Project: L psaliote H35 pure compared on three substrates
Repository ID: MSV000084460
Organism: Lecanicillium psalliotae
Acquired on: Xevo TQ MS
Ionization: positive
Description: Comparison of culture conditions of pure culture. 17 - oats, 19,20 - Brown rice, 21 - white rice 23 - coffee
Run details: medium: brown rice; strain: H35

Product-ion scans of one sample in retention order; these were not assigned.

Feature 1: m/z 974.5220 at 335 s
**strong (> 30 %)** 375.308; 377.319
**medium (10–30 %)** 140.072; 249.157; 253.194; 307.087; 327.091; 376.299; 377.286; 378.324; 394.321; 395.077; 423.064; 559.318; 579.125; 580.157; 600.376; 785.345; 841.343; 941.509; 959.605
**weak (≤ 10 %)** 166.045; 172.096; 183.115; 291.109; 355.079; 356.167; 425.301; 466.107; 467.106; 477.277; 499.313; 518.254; 530.187; 760.254; 959.486

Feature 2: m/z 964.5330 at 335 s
**strong (> 30 %)** 155.086; 324.324; 377.310; 377.328; 404.201; 490.155; 512.169; 522.055; 530.336; 535.149; 618.426; 776.264; 833.466; 851.430; 946.403; 947.544; 947.595
**medium (10–30 %)** 140.073; 163.154; 249.162; 331.168; 378.330; 484.240; 508.388; 516.189; 586.366; 597.253; 688.257; 696.363; 774.245; 818.265; 822.424; 851.480; 853.450; 946.513; 947.482

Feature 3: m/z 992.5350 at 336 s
**strong (> 30 %)** 272.091; 330.133; 331.081; 375.304; 377.320; 395.330; 554.165; 555.164; 580.147
**medium (10–30 %)** 140.071; 191.069; 229.085; 231.063; 251.179; 252.186; 253.194; 269.188; 286.143; 287.129; 293.228; 305.138; 311.238; 312.122; 348.144; 376.308; 378.323; 394.323; 396.333; 478.114; 481.077; 499.088; 536.155; 562.135; 581.150; 598.155
**weak (≤ 10 %)** 213.162

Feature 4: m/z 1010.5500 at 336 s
**strong (> 30 %)** 272.092; 330.132; 331.082; 375.304; 377.320; 395.329; 554.165; 555.162; 580.145; 598.154
**medium (10–30 %)** 191.070; 229.085; 231.065; 251.180; 253.193; 269.189; 286.144; 287.129; 311.237; 312.123; 348.145; 376.309; 378.323; 394.321; 396.334; 478.113; 536.156; 537.151; 562.136; 581.148; 599.157
**weak (≤ 10 %)** 140.070; 213.164; 331.137; 332.087; 556.163

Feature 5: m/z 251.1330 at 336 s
**strong (> 30 %)** 195.116; 197.132; 209.133; 237.163
**medium (10–30 %)** 143.085; 145.100; 155.086; 157.103; 159.119; 169.103; 171.115; 181.101; 183.115; 185.133; 196.123; 210.139; 211.144; 222.136; 223.146; 225.162; 236.155; 238.168
**weak (≤ 10 %)** 133.102; 141.068; 144.098; 173.136; 182.108; 192.978; 194.103; 201.043; 220.127; 221.137; 224.149; 233.128; 234.116; 235.148

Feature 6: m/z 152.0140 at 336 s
**strong (> 30 %)** 98.963; 115.056; 115.967; 117.961; 129.073; 150.046

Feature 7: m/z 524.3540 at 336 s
**strong (> 30 %)** 470.341; 482.297; 483.307; 488.354; 506.365
**medium (10–30 %)** 471.347; 484.308; 489.356; 507.367
**weak (≤ 10 %)** 124.040; 137.061; 166.089; 184.068; 245.118; 340.321; 350.186; 366.277; 379.261; 411.224; 423.276; 451.273; 465.310; 471.327; 472.349; 481.281; 481.303; 484.283; 485.289; 494.324; 495.312; 506.328; 507.318; 508.352

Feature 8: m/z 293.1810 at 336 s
**strong (> 30 %)** 195.055; 251.118; 279.113
**medium (10–30 %)** 196.058; 269.129
**weak (≤ 10 %)** 95.048; 145.101; 151.110; 157.100; 163.112; 167.063; 168.067; 185.071; 195.119; 199.146; 209.137; 211.067; 211.147; 223.127; 223.143; 224.109; 234.092; 236.092; 236.104; 237.168; 251.180; 252.120; 275.200; 277.195; 277.221; 293.183

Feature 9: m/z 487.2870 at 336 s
**strong (> 30 %)** 151.079; 285.170; 353.283; 359.285; 401.309; 446.307; 447.289; 449.288; 449.317; 468.367; 469.342; 470.322; 470.346; 471.305; 471.331; 472.319; 472.341

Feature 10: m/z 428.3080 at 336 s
**strong (> 30 %)** 201.126; 233.166; 296.257; 342.127; 342.263; 382.333; 386.241; 387.193; 388.179; 388.221; 397.286; 409.274; 409.329; 411.298
**medium (10–30 %)** 95.086; 156.103; 234.167; 266.247; 278.240; 295.225; 306.237; 332.163; 347.131; 383.340; 386.164; 388.145; 409.300; 410.312; 410.333; 416.782

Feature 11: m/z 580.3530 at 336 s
**strong (> 30 %)** 580.361
**medium (10–30 %)** 481.076; 521.070; 539.300; 541.307
**weak (≤ 10 %)** 268.189; 282.180; 331.085; 360.325; 376.296; 377.069; 394.318; 410.224; 418.114; 460.096; 477.219; 479.221; 493.227; 499.239; 519.224; 523.248; 539.230; 541.263; 547.337; 550.327; 562.127; 562.489; 563.119; 564.315

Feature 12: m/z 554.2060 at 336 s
**strong (> 30 %)** 354.337
**medium (10–30 %)** 297.280; 355.340
**weak (≤ 10 %)** 102.092; 123.116; 206.077; 246.111; 286.145; 304.152; 356.342; 380.352; 493.330; 495.346; 535.348; 536.151; 536.299; 537.357

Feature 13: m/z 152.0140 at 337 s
**strong (> 30 %)** 113.037; 114.048; 115.055; 115.960; 115.969; 127.054; 149.135

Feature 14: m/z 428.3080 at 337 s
**strong (> 30 %)** 233.165; 266.243; 278.249; 296.256; 342.265; 382.327; 386.240; 388.175; 397.284; 409.273; 409.312; 410.324; 411.299
**medium (10–30 %)** 110.098; 132.090; 135.082; 145.097; 156.098; 159.115; 197.131; 205.089; 284.134; 288.184; 329.175; 348.958; 368.258; 381.261; 387.185; 413.304; 418.369

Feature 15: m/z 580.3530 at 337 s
**strong (> 30 %)** 521.066; 539.247; 539.296; 541.215
**medium (10–30 %)** 235.145; 379.039; 391.308; 395.275; 403.222; 407.044; 417.054; 469.079; 481.089; 482.078; 534.341; 535.342; 538.243; 540.307; 541.252; 541.280; 541.317; 542.267; 553.174; 561.351; 562.386; 563.317

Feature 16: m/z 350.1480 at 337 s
**strong (> 30 %)** 195.056; 251.118; 279.113
**medium (10–30 %)** 252.122; 269.129; 280.116
**weak (≤ 10 %)** 167.062; 196.059; 224.107; 236.094; 261.221; 270.132; 297.122; 332.173

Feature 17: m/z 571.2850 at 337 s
**strong (> 30 %)** 279.113; 350.187
**medium (10–30 %)** 351.189; 539.298
**weak (≤ 10 %)** 251.119; 280.116; 297.121; 332.177; 352.191; 357.168; 378.182; 471.322; 540.304

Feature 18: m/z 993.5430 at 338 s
**strong (> 30 %)** 272.093; 331.080; 377.320; 395.328; 554.154; 570.160; 580.146; 581.152; 963.565; 991.569
**medium (10–30 %)** 166.052; 205.087; 251.179; 253.193; 293.223; 311.235; 330.133; 375.291; 375.313; 376.309; 378.328; 396.337; 537.139; 552.146; 554.176; 555.159; 562.130; 571.158; 576.301; 598.161; 599.163; 713.374; 797.368; 956.466; 964.574; 974.460

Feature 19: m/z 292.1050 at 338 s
**strong (> 30 %)** 195.056; 224.108; 251.118
**medium (10–30 %)** 236.094
**weak (≤ 10 %)** 167.057; 167.066; 183.122; 185.128; 195.117; 196.055; 196.065; 199.146; 209.132; 213.068; 222.067; 223.125; 223.146; 233.108; 234.089; 237.064; 237.100; 237.166; 244.053; 251.042; 251.192; 252.116; 261.222; 269.130; 277.194

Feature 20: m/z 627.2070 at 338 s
**strong (> 30 %)** 627.208
**medium (10–30 %)** 251.078; 535.362; 553.175; 555.171
**weak (≤ 10 %)** 86.061; 131.083; 252.085; 369.310; 370.318; 488.198; 507.353; 535.337; 536.355; 554.172; 555.297; 556.176; 585.317; 588.296; 589.295; 593.407; 595.391; 599.187; 609.350; 609.391; 610.390; 611.367; 612.352

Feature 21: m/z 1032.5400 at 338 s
**strong (> 30 %)** 538.096; 638.149
**medium (10–30 %)** 639.152
**weak (≤ 10 %)** 389.178; 539.099; 605.368; 617.315; 620.140; 621.143; 640.155; 665.384; 803.442; 971.556

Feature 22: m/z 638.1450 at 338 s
**strong (> 30 %)** 538.095; 638.145
**medium (10–30 %)** 521.073; 539.099; 595.145; 620.140
**weak (≤ 10 %)** 248.085; 248.100; 250.173; 256.058; 422.315; 450.231; 465.357; 599.275; 607.394; 620.390; 621.158; 622.321; 622.399; 636.422; 636.457

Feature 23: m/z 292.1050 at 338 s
**strong (> 30 %)** 195.055; 251.119
**medium (10–30 %)** 167.060; 196.047; 224.113; 236.094; 237.161; 249.164; 251.177; 269.129
**weak (≤ 10 %)** 145.099; 157.102; 196.063; 207.118; 209.127; 223.121; 223.149; 225.122; 237.171; 238.168; 261.129; 273.134; 276.154

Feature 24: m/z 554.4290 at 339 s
**strong (> 30 %)** 340.322
**medium (10–30 %)** 283.264; 341.325
**weak (≤ 10 %)** 123.117; 284.268; 342.328; 366.336

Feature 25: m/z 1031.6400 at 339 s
**strong (> 30 %)** 538.096; 638.148
**medium (10–30 %)** 617.314; 620.136; 636.190; 639.152; 803.439
**weak (≤ 10 %)** 389.178; 522.121; 539.099; 542.253; 605.361; 618.181; 618.320; 621.141; 637.191; 640.152; 665.386; 666.384; 804.443; 971.555; 972.557

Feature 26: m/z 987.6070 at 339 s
**strong (> 30 %)** 576.148; 594.160
**medium (10–30 %)** 154.086; 180.065; 327.087; 369.096; 375.304; 377.321; 394.322; 395.076; 395.333; 423.071; 548.152; 595.164
**weak (≤ 10 %)** 222.076; 251.179; 268.184; 269.188; 276.087; 288.122; 299.091; 305.127; 306.131; 325.105; 329.103; 351.086; 361.291; 376.309; 379.080; 415.105; 453.082; 530.142; 549.159; 558.139; 566.166; 577.151

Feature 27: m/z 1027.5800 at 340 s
**strong (> 30 %)** 570.160; 571.164; 634.153; 635.159; 636.188
**medium (10–30 %)** 109.102; 133.101; 151.113; 169.124; 375.305; 377.317; 395.337; 413.079; 441.072; 520.090; 549.259; 616.143; 635.201; 995.587
**weak (≤ 10 %)** 123.116; 127.115; 337.236; 376.319; 395.081; 441.091; 522.125; 550.254; 552.136; 552.161; 552.262; 565.355; 617.146; 618.171; 963.570; 964.571; 996.598

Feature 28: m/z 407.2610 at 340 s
**strong (> 30 %)** 283.169; 389.282; 391.298
**medium (10–30 %)** 161.096; 173.098; 175.110; 185.098; 265.159; 267.172; 281.153; 282.159; 284.174; 390.286
**weak (≤ 10 %)** 107.087; 145.102; 171.115; 174.104; 187.112; 213.131; 225.128; 227.142; 243.134; 249.166; 263.141; 264.153; 266.161; 267.208; 285.181; 305.193; 307.207; 319.208; 337.220; 363.304; 381.314; 392.290; 392.309

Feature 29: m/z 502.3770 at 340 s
**strong (> 30 %)** 461.270; 463.277; 483.385
**medium (10–30 %)** 236.149; 462.269; 463.318; 464.281; 465.301; 484.392
**weak (≤ 10 %)** 237.150; 364.238; 375.189; 391.245; 409.205; 441.301; 447.126; 465.264; 466.278; 469.280; 469.303; 473.185; 483.298; 484.302; 484.332; 485.346; 486.316; 496.283

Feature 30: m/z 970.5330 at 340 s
**strong (> 30 %)** 247.149; 249.162; 427.304; 445.308; 511.325; 576.150; 906.456; 934.456; 935.466; 952.466; 953.467
**medium (10–30 %)** 135.046; 154.085; 183.115; 197.130; 246.115; 261.162; 275.180; 288.125; 373.290; 374.300; 376.310; 428.300; 446.308; 512.324; 577.162; 687.383; 810.344; 826.314; 827.328; 828.339; 888.430; 907.468; 908.485; 936.455; 955.479

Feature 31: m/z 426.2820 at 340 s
**strong (> 30 %)** 259.180; 351.190; 397.321; 407.293; 408.298; 409.309
**medium (10–30 %)** 147.091; 147.116; 159.121; 173.099; 183.115; 201.129; 227.145; 231.180; 237.100; 238.105; 239.144; 239.183; 265.161; 266.103; 279.107; 283.165; 301.187; 352.198; 369.330; 379.307; 381.278; 381.314; 387.175; 391.301; 395.310; 398.323; 408.316; 409.091; 410.307; 411.295

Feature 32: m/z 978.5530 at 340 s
**strong (> 30 %)** 133.065; 144.092; 181.060; 193.088; 323.111; 337.271; 341.216; 349.150; 367.080; 373.288; 375.302; 377.323; 395.079; 395.406; 397.085; 476.248; 519.204; 529.319; 534.324; 551.256; 577.220; 582.235; 630.251; 689.219; 699.787; 732.366; 749.385; 818.402; 877.176; 891.335; 892.439; 900.570; 946.482; 947.466; 961.603; 963.516

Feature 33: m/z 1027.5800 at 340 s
**strong (> 30 %)** 634.154; 636.189
**medium (10–30 %)** 377.318; 520.078; 570.159; 635.150; 635.179
**weak (≤ 10 %)** 375.305; 376.303; 376.322; 378.321; 379.286; 396.335; 413.089; 441.074; 506.314; 521.082; 522.120; 549.256; 550.273; 551.236; 551.267; 552.148; 571.152; 577.142; 594.176; 616.148; 618.173; 627.099; 635.204; 706.179; 817.417; 963.575; 995.477; 995.598; 996.598

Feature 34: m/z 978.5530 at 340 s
**strong (> 30 %)** 120.083; 125.064; 133.063; 154.088; 272.099; 367.086; 375.312; 377.312; 378.322; 395.075; 410.319; 424.967; 431.214; 437.064; 450.093; 504.180; 509.249; 549.273; 554.220; 576.456; 624.357; 651.478; 755.371; 810.411; 882.832; 917.506; 920.449; 942.419; 945.484; 947.572; 949.574; 959.539; 961.500; 961.592; 962.593; 963.547

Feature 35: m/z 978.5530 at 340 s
**strong (> 30 %)** 110.107; 135.046; 178.027; 293.226; 314.069; 317.197; 345.076; 346.158; 357.115; 373.189; 375.303; 379.212; 395.383; 411.299; 414.113; 423.426; 428.197; 435.226; 494.008; 504.200; 507.249; 524.153; 541.255; 549.262; 550.294; 591.249; 595.146; 602.256; 684.185; 692.398; 797.309; 947.575; 948.600; 960.493; 961.568; 963.572

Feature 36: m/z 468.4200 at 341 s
**strong (> 30 %)** 368.353
**medium (10–30 %)** 311.295; 328.321; 369.356
**weak (≤ 10 %)** 312.298; 329.324; 370.358; 398.186; 412.379

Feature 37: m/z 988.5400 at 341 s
**strong (> 30 %)** 377.319; 594.163
**medium (10–30 %)** 180.068; 249.155; 251.186; 288.124; 373.194; 375.290; 376.312; 497.275; 548.164; 566.161; 569.265; 576.135; 577.135; 595.163; 601.197; 601.338; 955.449; 970.433; 970.478; 971.462
**weak (≤ 10 %)** 154.080; 154.090; 305.129; 351.081; 373.209; 375.318; 377.338; 394.323; 453.083; 530.147; 593.151; 716.226; 857.392; 972.441

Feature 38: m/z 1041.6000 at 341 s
**strong (> 30 %)** 536.078; 632.136; 650.149
**medium (10–30 %)** 592.140
**weak (≤ 10 %)** 97.067; 114.092; 219.057; 253.197; 289.104; 305.118; 350.240; 375.305; 377.318; 378.325; 394.324; 395.328; 396.333; 502.144; 519.050; 576.143; 582.165; 584.175; 593.142; 593.168; 594.159; 610.151; 611.157; 647.161; 648.164; 649.666; 652.168; 956.234; 1009.591; 1023.480; 1023.620; 1041.614

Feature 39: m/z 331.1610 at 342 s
**strong (> 30 %)** 273.219; 329.117; 331.162
**medium (10–30 %)** 161.053; 220.096; 223.044; 225.029; 261.091; 261.163; 265.194; 277.089; 279.104; 283.113; 290.089; 291.079; 291.099; 299.175; 300.180; 312.288; 313.070
**weak (≤ 10 %)** 105.072; 227.151; 262.166; 276.082

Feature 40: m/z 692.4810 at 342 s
**strong (> 30 %)** 692.476
**medium (10–30 %)** 184.073
**weak (≤ 10 %)** 86.092; 106.071; 185.073; 268.085; 300.142; 333.156; 347.263; 354.079; 357.249; 365.193; 428.206; 447.375; 472.181; 481.336; 482.343; 579.209; 647.249; 649.240; 652.149; 652.176; 660.323; 661.339; 662.370; 663.385; 674.364; 676.368; 676.444; 676.470
